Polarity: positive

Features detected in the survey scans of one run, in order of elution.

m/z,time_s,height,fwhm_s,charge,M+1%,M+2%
443.763,187,9.8e3,2,2,63,-
461.751,187,7.0e3,2,-,-,-
501.292,187,6.3e3,2,1,39,-
503.735,187,5.6e3,2,-,-,-
471.487,187,5.4e3,1,-,-,-
673.164,187,5.1e3,1,-,-,-
672.963,187,5.0e3,2,-,-,-
633.323,187,4.7e3,1,-,-,-
422.879,187,4.6e3,2,-,-,-
521.280,188,1.6e4,2,2,52,-
501.617,188,5.4e3,2,-,-,-
500.731,188,5.4e3,2,-,-,-
557.403,188,4.7e3,1,-,-,-
793.442,188,4.4e3,3,-,-,-
701.077,188,1.4e4,2,3,107,-
526.065,188,1.1e4,2,2,78,-
444.609,188,8.9e3,2,3,66,-
666.403,188,4.2e3,1,-,-,-
273.166,189,1.1e4,4,-,-,-
535.587,189,7.8e3,2,3,92,-
535.798,189,5.2e3,2,-,-,-
526.816,189,4.7e3,2,-,-,-
714.059,189,4.6e3,2,-,-,-
612.323,189,1.7e4,2,2,57,-
279.092,189,9.0e3,3,-,-,-
432.747,189,7.1e3,2,-,-,-
559.342,189,7.0e3,2,-,-,-
786.706,189,6.2e3,2,3,107,-
433.241,189,6.0e3,1,-,-,-
694.362,189,4.5e3,4,-,-,-
562.328,189,4.2e3,2,-,-,-
260.185,189,1.4e4,2,-,-,-
239.088,189,1.4e4,3,-,-,-
607.018,189,9.3e3,2,3,105,-
439.240,189,8.8e3,2,2,62,-
645.359,189,6.6e3,2,-,-,-
724.350,189,6.6e3,2,2,76,-
379.193,189,6.4e3,2,3,55,-
645.703,189,4.3e3,2,-,-,-
494.287,190,2.1e4,2,2,56,-
549.311,190,1.9e4,3,-,-,-
572.832,190,1.6e4,2,2,61,-
605.355,190,1.0e4,2,-,-,-
455.766,190,6.6e3,2,-,-,-
455.516,190,6.3e3,2,2,54,-
272.933,190,6.2e3,7,-,-,-
406.185,190,5.6e3,2,2,46,-
607.684,190,5.5e3,3,-,-,-
520.768,190,5.1e3,4,-,-,-
568.279,190,5.1e3,3,-,-,-
453.730,190,5.1e3,2,-,-,-
755.409,190,4.9e3,3,2,63,-
550.321,190,4.7e3,3,-,-,-
605.679,190,4.5e3,2,-,-,-
395.208,190,4.4e3,2,-,-,-
521.024,190,6.3e3,2,-,-,-
358.713,190,6.2e3,2,-,-,-
561.271,190,4.2e3,3,-,-,-
541.281,190,1.5e4,2,-,-,-
735.387,190,1.3e4,3,-,-,-
551.278,190,1.3e4,3,2,93,-
734.697,190,1.2e4,2,3,111,-
535.956,190,1.2e4,2,-,-,-
436.691,190,1.0e4,2,2,44,-
669.851,190,5.4e3,2,2,79,-
561.019,190,5.3e3,3,-,-,-
735.702,190,5.1e3,2,-,-,-
551.528,190,1.5e4,3,-,-,-
556.327,190,1.2e4,2,2,64,-
529.797,190,1.2e4,2,-,-,-
436.945,190,1.0e4,3,-,-,-
443.261,190,8.8e3,2,-,-,-
327.721,190,8.4e3,2,-,-,-
420.768,190,6.0e3,2,2,59,-
536.285,190,5.5e3,2,-,-,-
854.394,190,5.5e3,2,-,-,-
322.507,190,4.8e3,2,-,-,-
464.284,191,2.7e4,2,2,49,-
241.105,191,1.9e4,3,-,-,-
853.399,191,1.2e4,2,2,92,-
581.921,191,9.0e3,2,3,85,-
674.748,191,4.7e3,2,-,-,-
654.428,191,4.5e3,2,-,-,-
612.880,191,1.4e4,2,1,29,-
592.795,191,6.5e3,3,-,-,-
574.801,191,4.5e3,2,2,112,-
675.348,191,4.4e3,3,-,-,-
506.295,191,1.9e4,2,1,27,-
514.780,191,8.4e3,2,-,-,-
673.345,191,6.6e3,2,2,42,-
643.380,191,4.7e3,1,1,51,-
672.853,191,4.6e3,3,-,-,-
177.949,191,4.4e3,3,-,-,-
355.669,191,4.3e3,3,2,67,-
615.326,192,7.2e3,2,2,60,-
610.059,192,7.1e3,2,-,-,-
514.525,192,6.4e3,2,2,64,-
419.905,192,5.8e3,2,-,-,-
609.805,192,5.8e3,3,2,118,-
592.546,192,5.8e3,2,2,51,-
605.297,192,5.2e3,2,-,-,-
673.352,192,7.5e3,3,-,-,-
458.213,192,5.6e3,2,2,57,-
492.037,192,4.3e3,2,-,-,-
581.669,192,1.2e4,2,-,-,-
381.131,192,7.4e3,1,-,-,-
579.312,192,6.7e3,2,2,61,-
436.254,192,5.9e3,2,-,-,-
672.348,192,4.8e3,2,3,93,-
594.315,192,4.7e3,2,-,-,-
576.289,192,4.3e3,2,-,-,-
430.243,193,2.2e4,2,1,24,-
668.670,193,1.3e4,3,3,103,-
563.641,193,1.2e4,1,3,87,-
501.758,193,9.8e3,2,-,-,-
966.515,193,7.4e3,2,2,102,-
645.021,193,5.5e3,3,-,-,-
844.958,193,5.2e3,2,2,101,-
511.499,193,5.1e3,2,-,-,-
317.703,193,4.9e3,1,-,-,-
985.485,193,4.6e3,2,2,82,-
669.676,193,4.5e3,2,-,-,-
218.151,193,4.5e3,16,-,-,-
188.069,193,4.2e3,4,-,-,-
657.330,193,1.5e4,2,3,102,-
789.465,193,1.5e4,2,-,-,-
376.221,193,1.2e4,3,1,25,-
665.850,193,1.1e4,2,2,74,-
502.008,193,1.0e4,2,-,-,-
414.209,193,8.7e3,2,2,38,-
598.825,193,8.6e3,3,2,59,-
994.921,193,5.0e3,2,2,76,-
511.245,193,4.7e3,3,-,-,-
652.007,193,4.6e3,2,-,-,-
617.801,193,4.5e3,1,-,-,-
412.205,193,4.4e3,2,-,-,-
276.480,193,4.4e3,2,-,-,-
572.340,193,4.2e3,2,-,-,-
429.255,194,6.6e3,2,2,59,-
517.259,194,6.5e3,2,-,-,-
601.835,194,5.8e3,3,-,-,-
429.509,194,5.6e3,2,-,-,-
802.430,194,5.5e3,2,-,-,-
655.817,194,4.5e3,2,-,-,-
646.576,194,2.5e4,2,2,49,-
646.326,194,2.1e4,2,2,112,-
548.781,194,1.0e4,2,2,50,-
689.906,194,9.7e3,3,2,67,-
584.315,194,8.0e3,2,2,54,-
602.085,194,7.9e3,2,-,-,-
358.741,194,7.6e3,2,2,49,-
560.969,194,7.2e3,1,3,85,-
861.425,194,6.8e3,3,3,141,-
647.336,194,5.7e3,2,-,-,-
708.397,194,6.4e3,2,-,-,-
517.668,194,5.8e3,2,-,-,-
431.709,194,5.6e3,2,-,-,-
469.520,194,5.5e3,2,-,-,-
708.074,194,5.2e3,2,-,-,-
743.360,194,4.4e3,5,-,-,-
742.760,195,1.1e4,3,-,-,-
742.953,195,8.6e3,3,-,-,-
734.389,195,6.0e3,2,-,-,-
560.054,195,2.3e4,2,-,-,-
559.801,195,1.9e4,2,2,82,-
546.056,195,1.5e4,3,-,-,-
555.040,195,1.4e4,2,-,-,-
554.792,195,1.0e4,2,2,111,-
742.560,195,1.0e4,3,1,27,-
928.194,195,9.7e3,3,-,-,-
739.387,195,9.7e3,3,3,97,-
927.945,195,7.6e3,3,2,107,-
743.157,195,7.0e3,3,-,-,-
671.840,195,5.5e3,3,-,-,-
735.034,195,5.3e3,2,-,-,-
236.999,195,5.2e3,23,-,-,-
344.153,195,4.4e3,2,3,53,-
696.162,195,1.2e4,3,-,-,-
742.964,195,8.8e3,4,-,-,-
746.393,195,8.8e3,3,3,75,-
742.362,195,8.5e3,4,-,-,-
695.555,195,8.1e3,3,1,49,-
272.933,195,6.4e3,5,-,-,-
515.726,195,5.7e3,2,-,-,-
674.356,195,4.8e3,3,-,-,-
622.348,196,1.9e4,2,-,-,-
695.960,196,1.7e4,2,-,-,-
695.760,196,1.5e4,3,-,-,-
633.336,196,1.1e4,2,-,-,-
427.882,196,9.5e3,2,3,63,-
580.304,196,9.2e3,1,-,-,-
696.361,196,9.1e3,2,1,23,-
641.322,196,8.8e3,1,1,38,-
684.693,196,8.3e3,3,3,124,-
673.854,196,6.6e3,3,2,62,-
579.801,196,6.1e3,1,3,149,-
869.443,196,4.7e3,1,2,74,-
503.268,196,8.8e3,2,2,58,-
679.359,196,7.6e3,3,3,97,-
623.343,196,4.9e3,3,-,-,-
551.245,196,1.3e4,2,-,-,-
532.270,196,1.3e4,2,2,57,-
367.830,196,1.2e4,2,3,56,-
203.062,196,8.5e3,4,-,-,-
543.256,196,6.1e3,2,-,-,-
147.035,196,4.4e3,44,-,-,-
515.009,196,4.1e3,2,-,-,-
605.811,197,1.5e4,3,2,80,-
414.858,197,6.8e3,2,-,-,-
656.279,197,5.8e3,2,-,-,-
464.282,197,5.7e3,2,-,-,-
584.331,197,2.2e4,2,-,-,-
402.208,197,2.1e4,2,3,69,-
594.817,197,1.4e4,3,2,66,-
613.793,197,9.4e3,2,2,84,-
617.799,197,5.7e3,3,-,-,-
841.111,197,5.7e3,2,3,134,-
415.186,197,4.8e3,1,-,-,-
526.307,197,4.4e3,2,-,-,-
581.284,197,2.6e4,3,2,50,-
567.283,197,2.6e4,2,2,63,-
378.528,197,1.8e4,2,-,-,-
559.304,197,1.6e4,2,-,-,-
641.808,197,1.6e4,2,2,55,-
717.903,197,1.0e4,2,2,107,-
631.086,197,9.2e3,2,2,107,-
578.274,197,8.3e3,2,-,-,-
440.855,197,8.3e3,2,-,-,-
660.788,197,4.3e3,3,-,-,-
957.530,197,4.2e3,2,-,-,-
464.538,198,2.1e4,2,-,-,-
718.159,198,1.4e4,2,2,44,-
570.295,198,1.3e4,3,2,47,-
631.337,198,1.2e4,2,2,38,-
348.661,198,6.6e3,2,-,-,-
391.175,198,6.2e3,2,3,62,-
696.799,198,5.9e3,2,2,52,-
348.905,198,5.1e3,1,-,-,-
589.266,198,4.8e3,2,2,63,-
502.294,198,4.7e3,3,-,-,-
491.308,198,1.7e4,2,2,54,-
315.079,198,6.3e3,2,-,-,-
341.516,198,6.0e3,2,-,-,-
510.282,198,5.1e3,2,-,-,-
511.768,198,4.6e3,1,-,-,-
492.796,198,2.6e4,2,2,48,-
774.348,198,9.7e3,2,-,-,-
736.384,198,7.7e3,2,2,59,-
588.322,198,6.5e3,2,-,-,-
643.257,198,5.9e3,2,-,-,-
177.953,198,5.5e3,14,-,-,-
398.662,198,5.3e3,2,-,-,-
812.297,198,4.9e3,2,-,-,-
452.952,199,7.5e3,2,-,-,-
662.548,199,4.6e3,2,-,-,-
681.593,199,1.9e4,2,2,132,-
719.388,199,1.5e4,2,2,74,-
406.230,199,1.1e4,3,-,-,-
908.445,199,1.0e4,3,3,146,-
662.944,199,8.9e3,2,-,-,-
452.706,199,7.8e3,2,2,54,-
680.357,199,7.2e3,3,-,-,-
663.144,199,6.9e3,2,-,-,-
603.604,199,6.5e3,2,-,-,-
575.993,199,6.3e3,2,-,-,-
691.328,199,6.1e3,2,-,-,-
417.214,199,6.0e3,3,-,-,-
828.424,199,6.0e3,3,-,-,-
663.347,199,5.7e3,3,-,-,-
436.784,199,5.6e3,2,-,-,-
691.077,199,4.8e3,2,2,105,-
996.506,199,4.5e3,2,-,-,-
425.207,199,2.1e4,2,-,-,-
285.131,199,1.6e4,2,-,-,-
662.742,199,1.1e4,2,-,-,-
717.721,199,7.8e3,4,3,98,-
769.707,199,7.4e3,2,-,-,-
828.183,199,7.4e3,2,-,-,-
663.354,199,6.4e3,2,-,-,-
417.220,199,6.0e3,2,-,-,-
720.381,199,4.8e3,2,-,-,-
906.106,199,4.5e3,3,-,-,-
886.958,200,1.6e4,2,2,105,-
604.296,200,1.4e4,2,-,-,-
453.473,200,1.4e4,2,2,45,-
185.114,200,1.4e4,3,-,-,-
830.673,200,6.7e3,3,-,-,-
609.307,200,5.4e3,2,-,-,-
599.291,200,4.3e3,2,-,-,-
769.422,200,2.6e4,2,-,-,-
484.283,200,2.5e4,2,2,51,-
705.396,200,2.5e4,4,-,-,-
967.555,200,1.9e4,2,1,48,-
769.608,200,1.4e4,3,-,-,-
889.228,200,1.1e4,2,-,-,-
741.190,200,1.0e4,3,-,-,-
335.840,200,1.0e4,2,3,58,-
897.215,200,9.1e3,2,-,-,-
641.354,200,9.0e3,3,-,-,-
712.083,200,8.6e3,3,-,-,-
989.531,200,8.5e3,2,1,48,-
514.239,200,6.4e3,2,2,61,-
772.697,200,6.1e3,3,-,-,-
664.676,200,5.2e3,3,-,-,-
348.486,200,4.4e3,2,-,-,-
431.185,200,4.2e3,1,-,-,-
741.360,200,2.3e4,2,3,106,-
451.781,200,2.1e4,2,2,47,-
890.230,200,1.2e4,2,-,-,-
748.022,200,9.3e3,2,-,-,-
517.253,200,8.9e3,3,2,69,-
747.859,200,8.7e3,2,-,-,-
897.422,200,7.6e3,2,-,-,-
748.342,200,5.4e3,2,-,-,-
774.706,200,5.1e3,3,-,-,-
715.509,201,2.7e4,2,-,-,-
858.207,201,2.5e4,3,1,23,-
889.423,201,2.4e4,2,-,-,-
715.344,201,2.2e4,2,3,98,-
715.848,201,1.7e4,2,-,-,-
715.181,201,1.1e4,2,1,54,-
646.566,201,8.4e3,3,-,-,-
316.832,201,8.3e3,2,-,-,-
865.995,201,8.0e3,2,-,-,-
866.195,201,7.9e3,2,-,-,-
396.696,201,7.7e3,2,-,-,-
721.832,201,6.4e3,2,-,-,-
866.402,201,5.5e3,2,-,-,-
721.668,201,5.1e3,2,3,93,-
627.672,201,4.9e3,2,3,114,-
772.881,201,4.7e3,3,-,-,-
861.468,201,4.6e3,6,-,-,-
461.246,201,4.3e3,2,-,-,-
852.062,201,4.2e3,2,-,-,-
850.161,201,4.1e3,3,-,-,-
474.744,201,2.2e4,2,2,56,-
952.750,201,2.1e4,5,-,-,-
455.770,201,2.0e4,2,2,47,-
714.733,201,2.0e4,2,-,-,-
898.486,201,2.0e4,2,1,44,-
910.527,201,2.0e4,3,1,46,-
858.812,201,1.9e4,3,-,-,-
468.720,201,1.9e4,2,2,43,-
240.150,201,1.8e4,2,1,16,-
859.011,201,1.2e4,2,-,-,-
646.574,201,1.2e4,2,-,-,-
449.744,201,1.1e4,2,2,54,-
312.820,201,8.8e3,2,3,49,-
932.517,201,8.5e3,2,1,61,-
396.701,201,8.0e3,2,-,-,-
466.759,201,7.3e3,2,-,-,-
954.496,201,6.4e3,1,1,62,-
862.418,201,5.8e3,2,-,-,-
772.522,201,5.6e3,3,-,-,-
861.268,201,5.5e3,4,-,-,-
647.326,201,5.4e3,2,-,-,-
956.956,201,5.3e3,3,-,-,-
861.759,201,5.3e3,1,-,-,-
485.735,201,5.1e3,2,-,-,-
952.633,201,2.1e4,4,-,-,-
857.776,201,2.0e4,2,-,-,-
952.521,201,1.8e4,4,3,109,-
939.737,201,1.7e4,4,3,163,-
910.540,201,1.6e4,3,1,56,-
705.561,201,1.2e4,3,-,-,-
706.374,201,6.2e3,2,-,-,-
944.069,201,6.1e3,3,-,-,-
529.298,201,5.9e3,2,-,-,-
939.849,201,2.3e4,3,3,98,-
490.275,201,2.0e4,2,-,-,-
952.968,201,1.5e4,3,-,-,-
940.299,201,1.5e4,5,-,-,-
953.080,201,8.7e3,3,-,-,-
952.291,201,7.2e3,4,-,-,-
944.181,201,6.1e3,2,-,-,-
499.739,201,6.1e3,2,2,59,-
372.667,201,4.9e3,2,-,-,-
680.629,201,4.6e3,2,-,-,-
563.767,202,5.0e3,4,2,74,-
563.305,202,4.9e3,2,-,-,-
941.206,202,4.1e3,2,-,-,-
550.642,202,4.1e3,1,-,-,-
942.394,202,2.0e4,2,2,77,-
521.295,202,6.0e3,2,3,102,-
944.406,202,4.7e3,2,-,-,-
688.096,202,4.4e3,1,-,-,-
481.434,202,4.1e3,1,-,-,-
998.690,202,1.7e4,3,-,-,-
641.249,202,9.9e3,3,3,112,-
692.824,202,5.5e3,2,-,-,-
474.865,202,4.3e3,3,-,-,-
481.189,202,4.1e3,1,-,-,-
712.877,203,6.0e3,1,-,-,-
690.895,203,5.9e3,2,-,-,-
508.953,203,5.7e3,1,-,-,-
473.582,203,4.5e3,2,-,-,-
540.303,203,1.3e4,2,2,58,-
887.837,203,8.9e3,2,-,-,-
723.869,203,5.6e3,2,-,-,-
546.325,203,4.5e3,2,-,-,-
